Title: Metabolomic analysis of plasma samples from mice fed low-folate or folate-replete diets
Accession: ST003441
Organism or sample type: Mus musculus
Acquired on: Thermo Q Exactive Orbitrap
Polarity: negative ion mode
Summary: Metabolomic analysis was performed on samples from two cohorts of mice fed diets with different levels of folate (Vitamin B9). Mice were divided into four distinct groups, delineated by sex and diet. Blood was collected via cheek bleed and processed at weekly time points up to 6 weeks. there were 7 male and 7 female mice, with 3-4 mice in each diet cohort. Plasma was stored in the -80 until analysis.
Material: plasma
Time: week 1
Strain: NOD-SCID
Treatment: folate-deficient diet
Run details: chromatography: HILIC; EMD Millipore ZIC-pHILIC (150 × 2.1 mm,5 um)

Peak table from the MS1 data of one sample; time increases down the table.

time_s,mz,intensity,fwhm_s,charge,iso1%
17,139.007,4.3e5,10,-,-
24,350.862,6.7e4,86,-,-
27,139.007,4.3e5,5,-,-
41,139.007,4.2e5,21,-,-
50,116.929,3.3e5,24,-,-
51,106.041,9.4e4,9,-,-
55,81.046,4.0e4,86,-,-
58,139.007,4.2e5,10,-,-
60,167.054,3.3e4,73,-,-
64,125.900,7.5e4,18,-,-
67,123.902,2.1e5,73,-,-
70,196.867,1.4e5,91,-,-
75,105.936,2.2e5,91,-,-
76,139.007,4.4e5,19,-,-
76,414.877,6.0e4,84,-,-
77,467.142,3.9e4,68,-,-
79,214.833,1.1e5,90,-,-
79,474.844,7.7e4,84,-,-
83,203.835,7.5e4,50,-,-
87,212.835,1.1e5,86,-,-
87,205.833,8.7e4,45,-,-
87,207.831,3.3e4,46,-,-
88,194.869,1.5e5,86,-,-
88,169.834,7.5e4,5,-,-
88,167.837,6.5e4,8,-,-
88,203.869,3.8e4,85,-,-
88,198.866,3.6e4,76,-,-
88,171.832,3.4e4,13,-,-
89,366.015,4.3e5,9,2,28
89,332.054,6.3e4,5,-,-
90,367.013,4.0e5,8,2,26
90,365.017,2.2e5,9,2,45
90,462.258,1.1e5,7,-,-
90,303.094,9.1e4,8,-,-
90,205.868,4.2e4,57,-,-
91,298.083,4.0e5,8,2,29
91,134.865,2.4e5,9,-,-
91,669.076,1.8e5,8,-,-
91,280.113,1.6e5,7,-,-
91,461.250,1.4e5,7,-,-
91,907.540,1.1e5,9,-,-
91,72.703,1.1e5,6,-,-
91,79.957,9.6e4,11,-,-
91,289.078,9.4e4,6,-,-
91,912.575,8.6e4,7,-,-
91,479.321,7.5e4,6,-,-
91,535.401,6.1e4,5,-,-
93,473.284,3.7e5,9,1,25
93,456.275,3.3e5,12,1,38
93,279.735,3.3e5,8,-,-
93,361.349,2.6e5,8,-,-
93,529.217,1.9e5,9,-,-
93,901.370,1.9e5,6,-,-
93,368.012,1.8e5,12,-,-
93,769.509,1.6e5,7,-,-
93,668.285,1.5e5,6,-,-
93,515.238,1.3e5,7,-,-
93,671.073,1.3e5,6,-,-
93,863.564,1.1e5,6,-,-
93,337.349,1.0e5,6,-,-
93,517.235,9.9e4,6,-,-
93,507.370,9.8e4,8,-,-
93,290.077,7.9e4,6,-,-
93,673.072,7.9e4,5,-,-
93,369.010,7.1e4,7,-,-
93,793.508,4.9e4,6,-,-
94,328.286,4.7e5,10,1,24
94,434.310,4.6e5,9,-,-
94,881.525,3.4e5,24,1,62
94,590.448,2.8e5,13,1,33
94,363.364,2.3e5,8,-,-
94,333.317,2.0e5,9,-,-
94,298.276,2.0e5,5,-,-
94,284.296,1.9e5,10,-,-
94,296.260,1.8e5,6,-,-
94,529.427,1.7e5,8,-,-
94,604.463,1.7e5,9,-,-
94,359.333,1.6e5,6,-,-
94,697.296,1.5e5,5,-,-
94,326.271,1.4e5,6,-,-
94,389.380,1.4e5,6,-,-
94,865.509,1.3e5,7,-,-
94,280.743,1.2e5,6,-,-
94,618.481,1.2e5,7,-,-
94,506.272,1.2e5,7,-,-
94,331.302,9.6e4,5,-,-
94,670.300,8.2e4,6,-,-
94,285.263,8.2e4,5,-,-
94,637.310,6.3e4,5,-,-
95,745.509,3.3e5,14,-,-
95,307.301,2.6e5,9,-,-
95,574.454,2.0e5,9,-,-
95,616.465,1.6e5,9,-,-
95,341.005,1.1e5,7,-,-
95,96.735,9.6e4,8,-,-
95,503.412,8.8e4,6,-,-
95,855.510,8.5e4,7,-,-
95,805.562,7.1e4,6,-,-
96,909.556,4.1e5,31,1,72
96,764.528,3.3e5,29,-,-
96,432.223,2.6e5,6,-,-
96,771.525,2.4e5,12,-,-
96,788.527,2.3e5,8,-,-
96,653.305,2.0e5,8,-,-
96,98.396,1.7e5,9,-,-
96,533.459,1.5e5,8,1,53
96,94.069,1.3e5,6,-,-
96,577.486,1.3e5,8,-,-
96,914.559,9.5e4,7,-,-
97,96.287,3.7e5,15,-,-
97,335.333,3.6e5,10,-,-
97,738.511,3.2e5,23,-,-
97,277.720,3.1e5,8,-,-
97,890.561,2.9e5,10,-,-
97,695.470,2.7e5,13,-,-
97,742.542,2.0e5,6,-,-
97,95.283,1.6e5,8,-,-
97,498.931,1.4e5,7,-,-
98,357.281,4.1e5,15,-,-
98,288.239,4.1e5,8,-,-
98,774.547,2.7e5,6,-,-
98,93.732,2.4e5,20,-,-
98,93.845,2.1e5,13,-,-
98,96.286,1.6e5,8,-,-
99,911.570,3.6e5,30,-,-
99,365.343,3.1e5,10,-,-
99,91.065,2.9e5,15,-,-
99,726.517,2.5e5,8,-,-
99,96.735,2.4e5,16,-,-
99,792.546,2.3e5,7,-,-
99,93.619,2.1e5,8,-,-
101,561.491,3.4e5,13,-,-
101,832.577,3.3e5,16,-,-
101,721.484,3.3e5,16,-,-
101,773.540,2.9e5,14,-,-
101,780.561,2.8e5,10,-,-
101,765.533,2.5e5,11,-,-
101,321.244,2.5e5,18,-,-
101,740.527,2.0e5,17,-,-
102,756.561,4.3e5,25,-,-
102,763.517,3.7e5,23,-,-
102,315.233,3.4e5,15,-,-
102,700.505,3.0e5,11,-,-
102,836.550,2.5e5,13,-,-
102,71.013,2.1e5,7,-,-
103,698.491,4.5e5,16,-,-
103,125.900,4.3e5,15,-,-
103,757.563,3.8e5,10,-,-
103,196.985,3.8e5,9,-,-
103,356.268,3.4e5,15,-,-
103,308.297,3.0e5,16,-,-
103,724.505,2.9e5,10,-,-
103,353.201,2.7e5,11,-,-
103,447.349,2.7e5,21,-,-
103,722.518,2.7e5,23,-,-
103,767.548,2.6e5,26,-,-
103,473.365,2.4e5,24,-,-
104,671.469,4.7e5,22,-,-
104,834.528,4.2e5,23,-,-
104,329.192,3.3e5,23,-,-
104,125.899,3.2e5,22,-,-
104,222.163,2.8e5,18,-,-
104,94.069,2.7e5,21,-,-
104,748.534,2.7e5,18,-,-
104,571.168,2.5e5,8,-,-
104,79.957,2.5e5,14,-,-
104,91.178,2.0e5,22,-,-
105,279.112,4.7e5,15,-,-
105,849.611,4.3e5,51,-,-
105,283.228,4.0e5,8,-,-
106,507.274,4.7e5,21,-,-
106,205.160,4.2e5,13,-,-
106,98.509,3.7e5,20,-,-
106,910.559,2.5e5,10,-,-
108,774.548,2.4e5,18,-,-
108,96.287,2.1e5,9,-,-
109,367.287,4.6e5,15,-,-
109,699.500,4.4e5,24,-,-
109,790.543,2.7e5,21,-,-
109,742.543,2.1e5,16,-,-
110,566.328,4.8e5,15,-,-
110,339.255,3.3e5,15,-,-
110,254.177,3.1e5,8,-,-
110,436.285,3.0e5,14,-,-
110,254.250,2.9e5,28,-,-
110,577.377,2.9e5,14,-,-
110,736.524,2.7e5,6,-,-
110,598.375,2.5e5,21,-,-
110,439.274,2.1e5,22,-,-
110,761.551,1.7e5,23,-,-
110,540.311,1.5e5,14,-,-
110,94.180,9.9e4,8,-,-
111,209.119,3.3e5,9,-,-
111,579.392,3.2e5,16,-,-
111,420.243,2.7e5,8,-,-
111,612.392,2.6e5,21,-,-
111,432.223,2.3e5,16,-,-
111,933.608,1.2e5,17,-,-
112,766.545,4.6e5,28,-,-
112,904.575,4.2e5,17,-,-
